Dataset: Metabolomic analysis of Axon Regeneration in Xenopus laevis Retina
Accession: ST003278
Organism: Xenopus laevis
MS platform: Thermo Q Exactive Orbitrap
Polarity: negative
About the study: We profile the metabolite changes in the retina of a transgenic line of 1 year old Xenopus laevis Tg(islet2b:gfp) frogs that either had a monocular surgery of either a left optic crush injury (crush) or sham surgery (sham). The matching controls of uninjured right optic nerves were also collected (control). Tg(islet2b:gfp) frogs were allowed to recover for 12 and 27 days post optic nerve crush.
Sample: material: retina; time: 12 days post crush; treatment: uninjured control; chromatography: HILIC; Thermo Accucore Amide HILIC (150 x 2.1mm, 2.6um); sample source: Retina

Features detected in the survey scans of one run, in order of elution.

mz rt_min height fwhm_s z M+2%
136.9088 2.19 2.5e4 4 - -
191.8545 2.19 2.4e4 8 - -
264.1356 2.19 2.4e4 4 - -
229.7908 2.19 2.3e4 6 - -
231.9315 2.19 2.2e4 7 - -
152.9245 2.19 2.2e4 10 - -
346.1869 2.19 2.2e4 7 - -
169.8733 2.19 2.1e4 6 - -
146.8910 2.19 2.1e4 8 - -
433.2361 2.19 2.0e4 6 - -
173.0936 2.19 2.0e4 15 - -
219.0904 2.19 1.9e4 6 - -
384.9358 2.19 1.7e4 7 - -
196.9466 2.19 1.7e4 13 - -
232.7636 2.19 1.6e4 7 - -
188.9325 2.19 1.6e4 5 - -
126.8800 2.19 1.6e4 7 - -
104.9527 2.19 1.6e4 4 - -
438.2434 2.19 1.6e4 5 - -
214.8795 2.19 1.6e4 8 - -
171.8703 2.19 1.6e4 14 - -
258.9160 2.19 1.6e4 4 - -
156.8727 2.19 1.5e4 3 - -
321.1029 2.19 1.5e4 6 - -
170.9435 2.19 1.5e4 16 - -
121.0033 2.19 1.5e4 7 - -
362.9699 2.19 1.5e4 128 - -
146.9651 2.19 1.5e4 9 - -
230.7662 2.19 1.5e4 7 - -
209.0614 2.19 1.5e4 7 - -
145.9409 2.19 1.4e4 8 - -
238.9316 2.19 1.4e4 10 - -
185.8650 2.19 1.4e4 4 - -
336.8591 2.19 1.4e4 10 - -
498.2800 2.19 1.4e4 7 - -
156.9957 2.19 1.4e4 7 - -
119.9459 2.19 1.4e4 12 - -
128.8771 2.19 1.4e4 5 - -
252.1088 2.19 1.4e4 6 - -
107.9846 2.19 1.4e4 12 - -
263.1151 2.19 1.2e4 8 - -
174.8642 2.19 1.2e4 13 - -
148.9056 2.19 1.2e4 9 - -
408.1793 2.19 1.1e4 10 - -
368.0842 2.19 1.1e4 9 - -
423.2074 2.19 1.1e4 4 - -
275.8243 2.19 1.1e4 16 - -
138.0187 2.19 1.1e4 8 - -
234.7614 2.19 1.1e4 6 - -
135.0748 2.19 1.0e4 7 - -
287.0781 2.19 9.8e3 6 - -
436.0715 2.19 9.8e3 8 - -
209.0038 2.19 9.7e3 9 - -
789.4530 2.19 9.5e3 7 - -
486.0685 2.19 9.5e3 7 - -
197.8893 2.19 9.5e3 13 - -
308.1715 2.19 9.5e3 16 - -
348.0105 2.19 9.4e3 10 - -
432.0966 2.19 9.2e3 9 - -
197.8023 2.19 9.1e3 7 - -
279.0560 2.19 9.0e3 7 - -
224.8267 2.19 8.5e3 14 - -
296.9975 2.19 8.4e3 6 - -
161.8644 2.19 8.4e3 14 - -
228.7985 2.19 8.3e3 7 - -
172.9405 2.19 8.1e3 5 - -
188.8608 2.19 8.0e3 14 - -
115.0026 2.19 7.8e3 6 - -
233.1123 2.19 7.6e3 13 - -
387.2305 2.19 7.2e3 6 - -
300.0314 2.19 7.2e3 12 - -
315.7340 2.19 6.6e3 10 - -
87.7213 2.19 6.5e3 5 - -
311.9558 2.19 6.4e3 13 - -
298.9954 2.19 6.3e3 7 - -
87.7181 2.19 6.0e3 15 - -
266.0705 2.19 5.9e3 7 - -
87.7167 2.19 5.8e3 9 - -
518.0746 2.19 5.8e3 9 - -
117.0195 2.19 5.5e3 8 - -
330.0921 2.19 5.3e3 13 - -
118.9914 2.19 4.8e3 37 - -
529.6426 2.19 4.6e3 6 - -
228.8293 2.19 4.5e3 32 - -
173.1076 2.19 4.3e3 6 - -
227.8942 2.19 4.0e3 13 - -
194.9881 2.21 4.6e4 17 - -
258.9848 2.21 3.4e4 102 - -
180.8779 2.28 7.3e4 9 - -
172.0832 2.28 6.6e4 5 - -
248.9605 2.28 6.5e4 4 - -
189.9310 2.28 6.4e4 5 - -
178.8148 2.28 6.2e4 5 - -
128.9586 2.28 5.9e4 4 - -
198.8079 2.28 5.8e4 4 - -
336.0781 2.28 5.7e4 9 - -
190.9999 2.28 5.6e4 5 - -
158.8459 2.28 5.6e4 4 - -
105.9593 2.28 5.4e4 7 - -
172.8671 2.28 5.1e4 4 - -
176.8166 2.28 4.9e4 5 - -
107.9927 2.28 4.9e4 14 - -
328.1281 2.28 4.7e4 4 - -
146.9377 2.28 4.6e4 5 - -
127.8963 2.28 4.5e4 5 - -
309.9585 2.28 4.5e4 6 1 -
392.1925 2.28 4.3e4 6 1 -
259.0012 2.28 4.0e4 5 - -
138.0046 2.28 4.0e4 18 - -
257.8193 2.28 4.0e4 4 - -
418.0810 2.28 3.8e4 4 - -
255.8221 2.28 3.8e4 4 - -
129.9748 2.28 3.6e4 4 - -
298.9431 2.28 3.6e4 5 - -
231.0708 2.28 3.4e4 4 - -
248.8024 2.28 3.4e4 5 - -
172.0820 2.28 3.1e4 4 - -
182.8961 2.28 3.1e4 4 - -
166.8324 2.28 3.1e4 4 - -
200.8050 2.28 2.9e4 4 - -
316.9481 2.28 2.9e4 4 - -
121.9120 2.28 2.7e4 15 - -
118.0135 2.28 2.7e4 7 - -
352.0729 2.28 2.7e4 4 - -
102.9556 2.28 2.6e4 4 - -
152.9246 2.28 2.6e4 5 - -
165.9022 2.28 2.6e4 19 - -
209.8334 2.28 2.6e4 4 - -
114.9887 2.28 2.4e4 5 - -
179.9021 2.28 2.4e4 4 - -
314.1125 2.28 2.3e4 6 - -
191.8545 2.28 2.3e4 5 - -
214.8795 2.28 2.2e4 4 - -
108.9345 2.28 2.1e4 5 - -
229.7908 2.28 2.1e4 5 - -
132.8642 2.28 2.1e4 7 - -
321.1029 2.28 1.9e4 5 - -
169.8733 2.28 1.9e4 6 - -
192.9284 2.28 1.9e4 8 - -
148.9056 2.28 1.9e4 4 - -
318.0872 2.28 1.9e4 4 - -
172.0646 2.28 1.9e4 5 - -
384.9358 2.28 1.8e4 5 - -
126.8799 2.28 1.7e4 4 - -
287.1515 2.28 1.7e4 5 - -
258.9161 2.28 1.6e4 8 - -
267.7481 2.28 1.6e4 5 - -
220.0999 2.28 1.6e4 4 - -
432.0967 2.28 1.5e4 4 - -
252.1087 2.28 1.5e4 5 - -
259.8163 2.28 1.4e4 10 - -
249.0993 2.28 1.4e4 5 - -
180.8116 2.28 1.4e4 5 - -
264.9346 2.28 1.4e4 9 - -
332.9224 2.28 1.4e4 16 - -
132.8637 2.28 1.4e4 17 - -
167.9003 2.28 1.4e4 6 - -
158.9778 2.28 1.3e4 5 - -
131.0353 2.28 1.3e4 5 - -
484.2641 2.28 1.3e4 5 - -
166.0038 2.28 1.2e4 5 - -
207.9182 2.28 1.2e4 16 - -
298.0965 2.28 1.1e4 5 - -
154.9227 2.28 1.1e4 10 - -
238.0929 2.28 1.1e4 4 - -
405.2047 2.28 1.1e4 10 - -
241.7578 2.28 1.1e4 4 - -
419.2205 2.28 1.1e4 6 - -
132.8509 2.28 1.1e4 9 - -
230.7662 2.28 1.0e4 4 - -
92.9268 2.28 1.0e4 12 - -
215.8682 2.28 1.0e4 7 - -
110.9327 2.28 9.9e3 6 - -
269.9867 2.28 9.7e3 15 - -
104.9527 2.28 9.0e3 17 - -
182.8100 2.28 8.7e3 12 - -
238.8582 2.28 8.4e3 14 - -
296.9976 2.28 8.1e3 9 - -
239.7602 2.28 7.7e3 6 - -
94.0034 2.28 7.7e3 6 - -
309.0666 2.28 7.4e3 16 - -
297.1531 2.28 6.5e3 20 - -
245.9473 2.28 6.3e3 13 - -
201.8212 2.28 6.3e3 12 - -
87.7139 2.28 6.2e3 18 - -
218.1296 2.28 6.0e3 6 - -
428.1217 2.28 6.0e3 19 - -
158.0715 2.28 5.8e3 17 - -
358.9787 2.28 5.4e3 14 - -
161.8840 2.28 4.5e3 14 - -
271.9844 2.28 4.2e3 14 - -
443.6788 2.28 3.9e3 14 - -
468.0777 2.28 3.8e3 9 - -
144.9908 2.30 6.2e4 19 1 -
68.9944 2.30 5.8e4 18 - -
178.9766 2.30 5.3e4 50 - -
194.9881 2.30 5.2e4 24 - -
144.8939 2.30 4.5e4 6 - -
167.8359 2.30 4.4e4 16 - -
177.8648 2.30 4.1e4 6 - -
146.9074 2.30 4.0e4 4 - -
310.7335 2.30 3.9e4 5 - -
98.9056 2.30 2.7e4 6 - -
139.8960 2.30 2.3e4 5 - -
214.8327 2.30 1.7e4 4 - -
233.8273 2.30 1.6e4 4 - -
146.8910 2.30 1.6e4 6 - -
231.8291 2.30 1.6e4 5 - -
210.8836 2.30 1.5e4 4 - -
181.8602 2.30 1.3e4 4 - -
197.9225 2.30 1.0e4 4 - -
159.9935 2.30 9.9e3 102 - -
188.9325 2.30 9.6e3 9 - -
237.7953 2.30 9.4e3 4 - -
269.7461 2.30 8.9e3 10 - -
250.8002 2.30 7.1e3 7 - -
266.7984 2.30 6.8e3 7 - -
315.7343 2.30 6.7e3 6 - -
235.8250 2.30 6.6e3 13 - -
318.7243 2.30 6.5e3 13 - -
216.8298 2.30 6.1e3 10 - -
245.8528 2.30 5.4e3 27 - -
789.4418 2.30 5.3e3 13 - -
323.0138 2.30 4.0e3 18 - -
134.8685 2.33 8.2e3 9 - -
210.9001 2.38 1.0e4 5 - -
130.9915 2.38 9.5e3 12 - -
218.0874 2.38 7.9e3 13 - -
202.8694 2.38 5.6e3 15 - -
789.4688 2.38 5.2e3 15 - -
112.9963 2.38 4.6e3 22 - -
224.9989 2.38 4.0e3 7 - -
195.9914 2.38 3.4e3 17 - -
373.2150 2.38 3.0e3 8 - -
298.9953 2.38 2.9e3 10 - -
112.9870 2.40 1.2e4 5 - -
241.7906 2.44 4.1e3 8 - -
180.9724 2.47 3.9e4 6 - -
129.9748 2.47 1.6e4 7 - -
193.8150 2.49 5.9e4 10 - -
172.0834 2.49 3.9e4 8 - -
137.0081 2.49 2.0e4 6 - -
248.9605 2.49 1.8e4 7 - -
245.9887 2.49 9.8e3 18 - -
308.9980 2.49 7.4e3 5 - -
387.0264 2.49 4.8e3 39 - -
218.9858 2.49 3.0e3 12 - -
255.8817 2.49 3.0e3 23 - -
135.9700 2.51 4.2e4 7 - -
224.8034 2.51 2.3e4 4 - -
432.0965 2.51 8.8e3 6 - -
273.8274 2.51 6.3e3 15 - -
332.9222 2.51 4.1e3 7 - -
636.3693 2.51 3.8e3 8 - -
194.9238 2.51 3.7e3 5 - -
189.8917 2.51 3.7e3 6 - -
216.8768 2.51 3.7e3 9 - -
468.0776 2.51 3.7e3 13 - -
174.8642 2.51 3.3e3 8 - -
159.8779 2.51 3.2e3 9 - -
245.9473 2.51 3.1e3 12 - -
318.7241 2.51 2.9e3 7 - -
213.9822 2.52 1.6e4 27 - -
162.8654 2.52 8.7e3 7 - -
145.0497 2.54 3.5e3 12 - -
255.7704 2.54 3.3e3 18 - -
172.0910 2.58 6.5e4 34 - -
186.0014 2.58 4.7e4 12 - -
107.9927 2.58 3.6e4 4 - -
224.8034 2.58 3.3e4 3 - -
118.0135 2.58 2.2e4 4 - -
172.0637 2.58 1.7e4 4 - -
112.9824 2.58 1.6e4 19 - -
172.1473 2.58 1.3e4 6 - -
214.8796 2.58 1.2e4 12 - -
172.0267 2.58 1.2e4 6 - -
512.2954 2.58 9.6e3 27 - -
387.2309 2.58 9.5e3 7 - -
308.9644 2.58 9.0e3 8 - -
172.0744 2.58 8.4e3 13 - -
158.0715 2.58 8.0e3 5 - -
137.0235 2.58 7.6e3 7 - -
195.8055 2.58 6.2e3 14 - -
223.0835 2.58 5.7e3 6 - -
228.9738 2.58 5.3e3 10 - -
164.1015 2.58 5.2e3 9 - -
189.8916 2.58 4.9e3 21 - -
132.8511 2.58 4.4e3 8 - -
129.0547 2.58 3.9e3 9 - -
269.8115 2.58 3.8e3 14 - -
173.1077 2.58 3.7e3 7 - -
358.9786 2.58 3.6e3 10 - -
466.2717 2.58 3.1e3 6 - -
215.1317 2.58 3.0e3 14 - -
230.9859 2.59 5.2e3 7 - -
112.9823 2.63 1.5e4 21 - -
181.8602 2.63 1.2e4 21 - -
239.7932 2.63 5.4e3 9 - -
230.8276 2.63 3.4e3 13 - -
68.9944 2.66 5.0e4 12 - -
194.9880 2.66 3.2e4 7 - -
169.8343 2.66 7.2e3 7 - -
499.2834 2.66 4.6e3 24 - -
789.4581 2.66 4.1e3 19 - -
137.0082 2.68 7.0e4 4 - -
248.9606 2.68 5.9e4 4 - -
107.9927 2.68 4.3e4 12 - -
129.9748 2.68 4.1e4 4 - -
316.9482 2.68 2.8e4 5 - -
102.9557 2.68 2.1e4 4 - -
158.9777 2.68 1.4e4 4 - -
197.8018 2.68 8.7e3 8 - -
156.8727 2.68 5.3e3 9 - -
423.2228 2.68 5.2e3 57 - -
172.0691 2.68 5.1e3 12 - -
392.1865 2.68 3.7e3 13 - -
80.9730 2.70 1.2e4 8 - -
91.0105 2.72 4.5e3 19 - -
84.0078 2.73 5.2e3 14 - -
112.9722 2.73 3.7e3 20 - -
248.9606 2.80 7.2e4 3 - -
158.8459 2.80 4.7e4 3 - -
129.9748 2.80 4.6e4 3 - -
316.9482 2.80 3.7e4 5 - -
179.9022 2.80 3.2e4 5 - -
209.8334 2.80 3.2e4 5 - -
182.8961 2.80 2.3e4 6 - -
146.9651 2.80 2.0e4 5 - -
277.1307 2.80 2.0e4 5 - -
384.9360 2.80 1.8e4 8 - -
314.1126 2.80 1.8e4 7 - -
126.8800 2.80 1.5e4 5 - -
229.7909 2.80 1.5e4 5 - -
135.0749 2.80 1.4e4 5 - -
188.9326 2.80 1.4e4 6 - -
258.9161 2.80 1.3e4 9 - -
185.8652 2.80 1.3e4 6 - -
170.9435 2.80 1.3e4 14 - -
238.9317 2.80 1.3e4 12 - -
119.9459 2.80 1.2e4 12 - -
264.9347 2.80 1.2e4 12 - -
287.0781 2.80 1.2e4 7 - -
423.2077 2.80 1.2e4 5 - -
128.8772 2.80 1.1e4 8 - -
194.9238 2.80 1.1e4 7 - -
197.8893 2.80 1.0e4 6 - -
171.8703 2.80 9.6e3 6 - -
215.8683 2.80 9.2e3 6 - -
275.8243 2.80 9.1e3 6 - -
181.8992 2.80 8.9e3 8 - -
257.0467 2.80 8.8e3 8 - -
150.9407 2.80 8.2e3 10 - -
161.8645 2.80 7.8e3 5 - -
157.8622 2.80 7.6e3 15 - -
116.9275 2.80 7.5e3 4 - -
387.2308 2.80 7.4e3 7 - -
203.8440 2.80 7.2e3 9 - -
359.1995 2.80 7.0e3 8 - -
219.8552 2.80 7.0e3 14 - -
230.7662 2.80 6.7e3 13 - -
228.7985 2.80 6.7e3 12 - -
315.7344 2.80 6.3e3 6 - -
309.0668 2.80 6.2e3 10 - -
164.1015 2.80 6.1e3 7 - -
266.0704 2.80 6.0e3 10 - -
174.8642 2.80 5.6e3 7 - -
143.8642 2.80 5.5e3 9 - -
227.8943 2.80 5.1e3 5 - -
179.8410 2.80 5.0e3 12 - -
419.0846 2.80 4.3e3 10 - -
400.9100 2.80 3.5e3 10 - -
139.0010 2.82 7.4e4 5 - -
125.8981 2.82 6.8e4 4 1 46
186.0014 2.82 6.6e4 4 - -
170.8702 2.82 6.6e4 4 - -
189.9311 2.82 6.5e4 4 - -
260.1406 2.82 6.5e4 4 1 -
198.8080 2.82 6.5e4 6 - -
246.1248 2.82 6.2e4 4 - -
232.1090 2.82 6.0e4 4 1 -
386.0750 2.82 6.0e4 5 - -
257.8194 2.82 5.8e4 4 - -
135.9700 2.82 5.6e4 4 - -
255.8222 2.82 5.6e4 4 - -
178.8148 2.82 5.3e4 4 - -
146.9378 2.82 5.1e4 4 - -
196.8109 2.82 4.7e4 6 1 -
336.0781 2.82 4.5e4 4 1 -
224.8034 2.82 4.4e4 4 - -
172.8672 2.82 4.3e4 4 - -
176.8167 2.82 4.2e4 4 - -
328.1282 2.82 4.0e4 4 1 -
231.0709 2.82 3.8e4 4 - -
309.9586 2.82 2.9e4 4 - -
222.0801 2.82 2.9e4 5 - -
219.0905 2.82 2.8e4 5 - -
118.0135 2.82 2.7e4 7 - -
105.9593 2.82 2.6e4 6 - -
191.8546 2.82 2.6e4 4 - -
218.8169 2.82 2.5e4 5 - -
